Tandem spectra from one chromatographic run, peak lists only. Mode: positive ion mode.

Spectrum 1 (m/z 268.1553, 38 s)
83.061(0.63)
86.950(0.52)
93.073(0.37)
103.076(0.60)
110.075(0.76)
116.106(1.00)
120.082(0.34)
129.067(0.40)
133.030(0.60)
135.085(0.36)
161.094(0.28)
165.061(0.48)
166.060(0.48)
166.093(0.85)
172.104(0.67)
175.098(0.45)
193.118(0.33)
201.958(0.39)
207.865(0.61)
208.076(0.49)
216.968(0.28)
221.142(0.46)
223.994(0.43)
247.945(0.48)
250.107(0.49)
251.160(0.49)
266.072(0.43)

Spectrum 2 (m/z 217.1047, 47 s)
83.048(0.11)
87.041(0.10)
151.942(0.12)
157.993(0.10)
161.048(0.12)
171.027(0.15)
174.040(0.06)
177.985(0.14)
189.046(0.13)
211.021(0.07)
217.104(1.00)

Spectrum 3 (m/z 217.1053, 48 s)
83.049(0.06)
84.958(0.16)
97.067(0.06)
102.973(0.05)
120.978(0.08)
122.041(0.06)
128.984(0.05)
143.037(0.04)
144.080(0.09)
151.940(0.05)
161.066(0.06)
169.950(0.05)
173.075(0.09)
176.097(0.05)
176.970(0.04)
179.060(0.07)
183.057(0.05)
189.050(0.10)
193.992(0.08)
198.119(0.04)
198.181(0.04)
207.052(0.06)
217.105(1.00)

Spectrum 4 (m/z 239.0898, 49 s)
87.044(0.18)
89.060(0.11)
107.050(0.08)
113.038(0.19)
113.110(0.05)
121.064(0.12)
175.101(0.11)
175.122(0.13)
177.109(0.06)
199.069(0.08)
205.931(0.15)
239.090(1.00)

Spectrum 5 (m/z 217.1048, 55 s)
83.050(0.03)
96.090(0.03)
137.025(0.05)
144.081(0.26)
151.934(0.07)
152.906(0.05)
153.936(0.03)
173.080(0.12)
174.934(0.06)
188.927(0.06)
192.999(0.03)
215.080(0.08)
217.105(1.00)

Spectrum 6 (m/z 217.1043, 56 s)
133.923(0.24)
153.022(0.05)
155.066(0.12)
170.895(0.09)
171.094(0.09)
173.076(0.12)
175.001(0.16)
177.006(0.12)
179.087(0.08)
207.941(0.15)
209.174(0.04)
209.912(0.13)
217.105(1.00)

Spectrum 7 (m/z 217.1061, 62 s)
89.058(0.05)
117.937(0.05)
152.007(0.05)
155.069(0.06)
169.949(0.11)
173.082(0.13)
179.028(0.07)
191.951(0.06)
192.961(0.08)
194.042(0.07)
194.992(0.03)
199.092(0.04)
217.106(1.00)

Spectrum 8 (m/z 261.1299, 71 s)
119.084(0.06)
131.975(0.17)
152.186(0.12)
172.984(0.13)
174.964(0.05)
178.886(0.12)
205.100(0.08)
211.008(0.17)
218.016(0.13)
220.981(0.10)
233.040(0.10)
241.076(0.14)
259.108(0.13)
259.201(0.10)
261.134(1.00)

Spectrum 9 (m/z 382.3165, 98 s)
109.102(0.03)
146.005(0.03)
153.003(0.03)
153.055(0.03)
154.939(0.02)
156.139(0.27)
157.140(0.04)
166.086(0.02)
169.932(0.03)
183.148(1.00)
184.155(0.14)
185.153(0.03)
196.016(0.02)
200.172(0.03)
203.062(0.02)
205.132(0.04)
211.124(0.03)
217.988(0.03)
218.049(0.03)
230.104(0.04)
238.062(0.03)
271.919(0.03)
293.199(0.03)
293.691(0.05)
316.862(0.03)
336.873(0.03)
349.221(0.02)
359.841(0.02)
366.166(0.03)
367.216(0.02)
373.173(0.03)
380.148(0.02)

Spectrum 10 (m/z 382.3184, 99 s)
90.947(0.02)
116.965(0.05)
139.117(0.04)
140.007(0.03)
149.134(0.05)
156.140(0.30)
157.138(0.09)
165.085(0.03)
183.149(1.00)
184.150(0.06)
189.065(0.03)
199.128(0.07)
201.069(0.02)
204.812(0.03)
205.127(0.03)
219.066(0.05)
230.100(0.03)
254.870(0.03)
283.171(0.04)
293.192(0.13)
295.198(0.03)
297.896(0.03)
313.899(0.03)
320.877(0.03)
321.207(0.03)
335.119(0.03)
336.168(0.05)
336.253(0.04)
337.189(0.03)
339.351(0.03)
339.808(0.03)
353.057(0.03)
357.248(0.05)
362.395(0.03)
363.984(0.05)
365.820(0.04)

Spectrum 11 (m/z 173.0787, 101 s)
82.967(0.14)
84.959(0.42)
90.902(0.18)
99.001(0.10)
107.951(0.16)
122.029(0.16)
132.073(0.16)
138.071(0.20)
145.077(1.00)
145.136(0.08)
148.981(0.08)
149.938(0.14)
150.012(0.25)
153.954(0.09)
154.083(0.20)
156.150(0.16)
159.080(0.16)
166.112(0.18)
167.972(0.22)
173.076(0.93)

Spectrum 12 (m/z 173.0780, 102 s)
84.959(0.44)
87.044(0.10)
107.951(0.12)
125.962(0.11)
136.070(0.12)
141.960(0.21)
144.042(0.12)
145.071(0.24)
147.029(0.11)
148.978(0.16)
149.941(0.04)
149.969(0.20)
150.012(0.12)
150.081(0.16)
151.049(0.12)
154.967(0.13)
161.082(0.12)
167.953(0.20)
173.076(1.00)

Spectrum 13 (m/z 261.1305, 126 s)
97.097(0.12)
113.057(0.10)
116.991(0.19)
118.914(0.09)
147.115(0.08)
176.012(0.07)
185.163(0.07)
201.908(0.11)
237.948(0.12)
242.082(0.14)
242.844(0.17)
261.129(1.00)

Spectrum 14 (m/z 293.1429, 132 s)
119.083(0.11)
134.987(0.06)
144.101(0.13)
148.057(0.17)
153.095(0.07)
155.021(0.10)
161.065(0.09)
168.919(0.05)
177.050(0.10)
181.000(0.08)
222.107(0.09)
225.053(0.08)
227.035(0.04)
227.098(0.13)
228.976(0.06)
233.065(0.08)
239.200(0.12)
251.078(0.21)
261.119(0.08)
263.907(0.09)
269.083(0.13)
271.111(0.06)
271.843(0.10)
284.924(0.06)
293.144(1.00)

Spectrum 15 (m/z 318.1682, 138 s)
86.095(0.05)
89.061(0.07)
102.069(0.08)
124.084(0.07)
132.080(0.12)
132.097(0.08)
133.088(0.11)
150.090(0.05)
151.097(0.08)
159.090(0.20)
160.095(0.07)
162.980(0.06)
164.105(0.07)
165.090(0.06)
175.052(0.08)
181.917(0.07)
193.994(0.05)
197.095(0.06)
203.020(0.10)
214.875(0.05)
229.055(0.07)
241.084(0.07)
255.077(0.06)
272.172(0.05)
274.163(0.06)
283.965(0.11)
289.094(0.08)
291.912(0.09)
293.893(0.07)
299.105(0.11)
301.116(0.07)
301.150(0.10)
316.143(0.05)
316.166(0.11)
316.279(0.05)
318.166(1.00)

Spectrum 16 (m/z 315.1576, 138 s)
105.044(0.06)
120.077(0.16)
153.121(0.06)
155.101(0.08)
161.060(0.06)
163.033(0.15)
164.061(0.06)
168.081(0.05)
168.998(0.04)
178.100(0.05)
179.139(0.05)
180.833(0.08)
181.043(0.05)
183.110(0.04)
189.041(0.05)
196.083(0.07)
208.053(0.04)
221.142(0.04)
225.064(0.06)
249.110(0.05)
249.720(0.04)
251.079(0.07)
254.038(0.07)
255.117(0.05)
256.991(0.06)
259.153(0.04)
263.820(0.05)
269.093(0.05)
271.131(0.07)
277.093(0.06)
289.955(0.06)
290.957(0.05)
306.780(0.06)
313.117(0.07)
313.240(0.04)
315.158(1.00)

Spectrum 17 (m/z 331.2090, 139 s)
84.956(0.06)
89.059(0.05)
95.081(0.04)
113.019(0.06)
133.972(0.05)
136.073(0.05)
145.079(0.05)
155.991(0.03)
158.887(0.03)
166.093(0.08)
172.092(0.04)
174.934(0.05)
174.999(0.05)
178.049(0.02)
200.837(0.03)
216.115(0.03)
256.151(0.03)
263.917(0.02)
265.900(0.04)
270.023(0.05)
300.125(0.08)
312.065(0.05)
329.194(0.05)
331.210(1.00)

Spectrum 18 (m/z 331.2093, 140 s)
83.077(0.04)
84.046(0.06)
84.963(0.04)
87.046(0.05)
89.060(0.26)
132.954(0.03)
133.085(0.02)
140.067(0.05)
167.065(0.04)
168.056(0.05)
173.069(0.05)
177.112(0.13)
186.979(0.06)
205.083(0.04)
216.983(0.06)
221.140(0.05)
224.793(0.06)
226.889(0.05)
227.144(0.05)
227.214(0.04)
243.108(0.04)
247.038(0.06)
255.922(0.03)
267.962(0.03)
268.060(0.05)
279.830(0.03)
281.863(0.05)
283.046(0.03)
284.883(0.05)
290.337(0.05)
312.098(0.05)
312.222(0.03)
326.106(0.03)
329.173(0.05)
331.208(1.00)

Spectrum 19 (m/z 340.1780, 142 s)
80.055(0.04)
87.046(0.04)
89.064(0.14)
102.067(0.02)
124.076(0.04)
127.035(0.03)
131.072(0.05)
133.086(0.20)
134.092(0.03)
135.083(0.04)
146.056(0.03)
161.018(0.04)
162.094(0.04)
181.034(0.02)
181.073(0.02)
190.951(0.04)
197.055(0.04)
207.056(0.03)
221.076(0.03)
225.071(0.03)
247.174(0.02)
277.190(0.03)
282.104(0.04)
292.142(0.04)
295.223(0.05)
299.260(0.04)
306.067(0.03)
309.816(0.03)
337.668(0.06)
338.170(0.04)
340.179(1.00)

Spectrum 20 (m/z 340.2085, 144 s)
80.055(0.18)
87.044(0.04)
89.059(1.00)
90.060(0.05)
102.069(0.21)
103.042(0.06)
107.066(0.07)
111.072(0.14)
117.089(0.05)
124.081(0.21)
125.092(0.07)
133.086(0.54)
134.092(0.07)
142.092(0.04)
146.095(0.30)
151.092(0.05)
155.097(0.04)
161.099(0.10)
170.888(0.06)
171.142(0.05)
175.076(0.04)
177.114(0.15)
178.111(0.09)
185.099(0.05)
188.072(0.04)
193.059(0.06)
199.018(0.05)
206.048(0.05)
215.130(0.05)
222.148(0.04)
281.084(0.05)
282.109(0.04)
284.086(0.05)
294.122(0.04)
315.148(0.04)
331.218(0.05)

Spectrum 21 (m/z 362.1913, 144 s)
79.967(0.02)
89.061(0.06)
90.064(0.01)
93.071(0.01)
107.047(0.01)
107.073(0.03)
112.024(0.02)
120.047(0.02)
133.088(0.05)
135.126(0.02)
144.079(0.02)
146.104(0.01)
156.074(0.01)
160.078(0.02)
163.027(0.01)
175.094(0.02)
177.117(0.03)
193.098(0.02)
195.058(0.01)
208.063(0.01)
237.091(0.01)
247.050(0.02)
267.143(0.02)
269.037(0.01)
271.149(0.01)
279.097(0.02)
307.129(0.01)
335.183(0.01)
359.683(0.03)
360.186(0.06)
360.675(0.03)
362.190(1.00)

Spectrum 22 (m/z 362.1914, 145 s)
80.053(0.07)
89.059(0.26)
102.067(0.08)
104.982(0.02)
125.057(0.02)
128.038(0.02)
130.079(0.02)
131.064(0.02)
133.087(0.10)
134.090(0.04)
144.072(0.02)
146.023(0.02)
151.064(0.03)
164.045(0.02)
164.105(0.02)
168.082(0.02)
177.112(0.04)
207.051(0.04)
212.854(0.03)
219.118(0.02)
220.112(0.02)
221.134(0.04)
227.074(0.02)
255.229(0.04)
276.068(0.02)
283.272(0.02)
286.129(0.02)
287.142(0.02)
322.141(0.02)
323.170(0.02)
335.200(0.02)
345.225(0.02)
359.176(0.03)
359.693(0.07)
360.681(0.02)
362.192(1.00)

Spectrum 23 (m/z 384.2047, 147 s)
80.052(0.02)
89.059(0.16)
102.070(0.02)
111.074(0.02)
117.052(0.02)
124.081(0.04)
125.103(0.02)
125.983(0.02)
127.111(0.03)
133.084(0.10)
144.074(0.02)
145.070(0.02)
148.118(0.02)
152.060(0.02)
166.082(0.03)
173.111(0.02)
188.100(0.04)
189.041(0.02)
197.205(0.02)
198.088(0.02)
200.128(0.02)
207.121(0.02)
209.051(0.02)
225.070(0.02)
232.130(0.04)
274.908(0.02)
283.180(0.04)
285.088(0.02)
347.166(0.02)
365.839(0.02)
367.026(0.02)
381.693(0.10)
382.193(0.02)
382.274(0.02)
382.703(0.02)
384.204(1.00)

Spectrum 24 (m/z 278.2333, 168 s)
86.094(0.05)
88.075(0.21)
122.109(0.06)
131.053(0.06)
132.104(0.08)
137.050(0.06)
156.171(0.05)
160.979(0.04)
166.103(0.05)
186.184(0.24)
187.191(0.05)
214.141(0.05)
219.098(0.04)
223.199(0.03)
230.212(0.07)
231.217(0.06)
250.134(0.04)
278.236(1.00)

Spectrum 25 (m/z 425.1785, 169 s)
89.054(0.04)
93.069(0.04)
95.088(0.09)
105.069(0.11)
117.091(0.19)
118.072(0.07)
118.095(0.08)
120.004(0.05)
120.075(0.05)
123.110(0.04)
145.100(0.04)
157.091(0.04)
163.109(0.06)
163.146(0.04)
175.136(0.04)
176.134(0.04)
180.080(0.05)
181.122(0.07)
199.131(0.04)
219.124(0.04)
228.203(0.06)
251.184(0.04)
276.166(0.04)
305.139(0.12)
319.001(0.04)
325.172(0.04)
335.171(0.05)
347.675(0.05)
363.159(0.05)
365.150(0.23)
367.175(0.04)
388.283(0.05)
404.219(0.04)
405.727(0.05)
407.258(0.04)
425.175(1.00)

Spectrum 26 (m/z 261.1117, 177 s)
111.044(0.53)
113.063(0.53)
129.067(0.55)
137.009(0.63)
147.055(0.53)
148.101(0.49)
172.165(1.00)
173.082(0.71)
181.925(0.41)
187.125(0.57)
191.156(0.63)
207.976(0.57)
240.124(0.78)

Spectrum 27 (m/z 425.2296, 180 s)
81.068(0.04)
89.058(0.05)
107.047(0.05)
117.069(0.05)
120.081(0.04)
141.068(0.03)
158.087(0.06)
159.980(0.04)
161.108(0.05)
163.118(0.04)
164.105(0.06)
167.138(0.05)
173.094(0.04)
183.079(0.04)
186.026(0.05)
201.106(0.04)
217.055(0.03)
219.138(0.05)
228.103(0.04)
236.112(0.04)
287.095(0.04)
287.130(0.04)
313.146(0.04)
323.121(0.04)
323.251(0.06)
365.156(0.04)
369.224(0.03)
372.023(0.04)
372.142(0.03)
379.199(0.04)
388.155(0.04)
407.338(0.04)
408.129(0.04)
414.150(0.04)
423.199(0.11)
425.229(1.00)

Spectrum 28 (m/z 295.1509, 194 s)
119.084(0.15)
151.121(0.14)
153.129(0.27)
159.094(0.10)
185.024(0.16)
219.103(0.11)
219.867(0.11)
222.123(0.14)
224.050(0.10)
224.126(0.21)
235.130(0.66)
249.187(0.22)
252.978(0.13)
253.088(0.22)
259.209(0.14)
267.191(0.15)
276.998(0.13)
279.225(0.13)
293.167(0.14)
295.155(1.00)

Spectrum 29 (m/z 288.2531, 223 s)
88.075(0.22)
106.087(1.00)
107.095(0.25)
115.053(0.22)
135.046(0.37)
136.046(0.21)
141.129(0.04)
149.093(0.14)
167.106(0.14)
167.985(0.13)
171.046(0.12)
174.964(0.11)
183.171(0.11)
201.055(0.77)
202.057(0.09)
226.216(0.17)
227.204(0.28)
251.199(0.20)
270.246(0.30)
271.238(0.11)
276.890(0.11)
286.147(0.25)
288.250(0.95)

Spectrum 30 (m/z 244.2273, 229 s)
85.100(0.14)
95.084(0.13)
123.116(0.09)
169.172(0.10)
183.147(0.22)
183.181(0.12)
190.042(0.06)
200.187(0.08)
202.213(0.09)
226.219(0.15)
227.198(0.17)
244.229(1.00)

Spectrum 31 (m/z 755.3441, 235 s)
79.053(0.03)
91.054(0.03)
93.068(0.03)
95.085(0.04)
117.071(0.05)
119.086(0.03)
121.101(0.02)
129.069(0.03)
131.083(0.03)
133.101(0.04)
145.101(0.03)
154.077(0.03)
155.085(0.02)
169.103(0.03)
171.112(0.03)
173.134(0.02)
177.127(0.03)
183.119(0.04)
184.125(0.04)
211.152(0.03)
225.166(0.02)
253.195(0.08)
299.256(0.02)
455.240(0.08)
513.271(0.03)
515.257(0.04)
516.259(0.03)
573.307(0.05)
575.281(0.03)
633.328(0.03)
752.503(0.02)
753.360(0.12)
753.497(1.00)
755.346(0.57)

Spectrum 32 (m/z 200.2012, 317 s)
84.077(0.18)
96.937(0.07)
113.059(0.08)
114.948(0.08)
114.973(0.05)
125.066(0.09)
128.953(0.07)
200.203(1.00)

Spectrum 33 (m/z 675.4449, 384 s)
261.134(0.02)
363.166(0.02)
407.191(0.02)
536.541(0.05)
615.442(0.02)
673.449(0.90)
675.446(1.00)

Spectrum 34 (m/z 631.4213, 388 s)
136.075(0.03)
182.080(0.02)
231.080(0.02)
238.149(0.01)
242.101(0.02)
284.146(0.03)
285.121(0.01)
311.292(0.02)
319.134(0.02)
363.163(0.03)
396.283(0.02)
397.270(0.02)
425.057(0.02)
439.356(0.02)
568.417(0.04)
569.431(0.06)
571.422(0.05)
572.429(0.02)
629.424(0.72)
631.417(1.00)

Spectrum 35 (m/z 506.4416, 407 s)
83.050(0.13)
107.087(0.15)
142.026(0.22)
192.066(0.14)
245.079(0.12)
284.270(0.11)
287.269(0.10)
297.262(0.11)
301.149(0.05)
310.144(0.20)
311.298(1.00)
312.292(0.26)
313.303(0.12)
315.179(0.14)
315.216(0.10)
329.315(0.10)
369.346(0.11)
458.294(0.09)
500.854(0.08)
503.275(0.07)
504.465(0.13)

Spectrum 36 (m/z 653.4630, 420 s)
86.102(0.02)
105.066(0.01)
117.091(0.02)
133.085(0.01)
135.118(0.01)
150.094(0.01)
169.203(0.02)
174.129(0.01)
182.086(0.01)
190.061(0.01)
199.139(0.01)
200.136(0.01)
219.104(0.01)
225.168(0.01)
231.211(0.01)
263.124(0.02)
263.151(0.01)
265.195(0.01)
282.281(0.02)
296.204(0.02)
331.175(0.02)
341.340(0.01)
356.271(0.01)
360.311(0.01)
408.200(0.02)
415.361(0.01)
515.507(0.02)
535.719(0.02)
561.366(0.01)
609.957(0.01)
635.506(0.02)
636.499(0.02)
650.451(0.04)
651.375(0.02)
651.465(0.03)
653.460(1.00)

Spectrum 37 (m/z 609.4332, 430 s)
133.103(0.02)
160.081(0.02)
178.088(0.02)
188.143(0.02)
190.133(0.02)
191.102(0.02)
192.101(0.02)
192.144(0.02)
233.217(0.02)
234.124(0.02)
247.099(0.03)
247.172(0.02)
263.148(0.02)
276.161(0.05)
279.246(0.02)
283.259(0.04)
284.275(0.03)
311.296(0.06)
312.298(0.02)
322.108(0.02)
322.164(0.10)
323.171(0.03)
324.165(0.03)
339.329(0.04)
344.256(0.02)
395.398(0.02)
426.128(0.02)
434.283(0.06)
435.291(0.03)
487.374(0.05)
547.393(0.04)
557.008(0.02)
606.438(0.17)
606.518(0.03)
607.422(0.38)
609.436(1.00)

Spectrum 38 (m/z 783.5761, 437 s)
301.140(0.03)
302.147(0.02)
393.297(1.00)
394.301(0.20)
413.267(0.56)
414.270(0.17)
779.522(0.02)

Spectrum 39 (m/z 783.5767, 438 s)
119.085(0.02)
145.102(0.02)
156.101(0.04)
184.074(0.03)
189.017(0.04)
281.177(0.02)
301.141(0.03)
393.297(1.00)
394.300(0.21)
395.303(0.03)
413.267(0.57)
414.269(0.11)
483.442(0.02)
779.536(0.03)
781.535(0.03)

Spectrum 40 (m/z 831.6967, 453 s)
283.263(0.97)
284.266(0.16)
285.272(0.02)
311.295(1.00)
312.298(0.20)
313.304(0.03)

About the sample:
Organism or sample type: Homo sapiens
Mass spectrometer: maXis
Preparation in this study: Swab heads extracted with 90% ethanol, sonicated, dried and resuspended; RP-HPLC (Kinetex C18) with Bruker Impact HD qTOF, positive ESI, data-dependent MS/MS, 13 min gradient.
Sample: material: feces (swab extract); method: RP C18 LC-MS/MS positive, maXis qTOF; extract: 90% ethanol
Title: AMG 500 antibiotics 09222016
Accession: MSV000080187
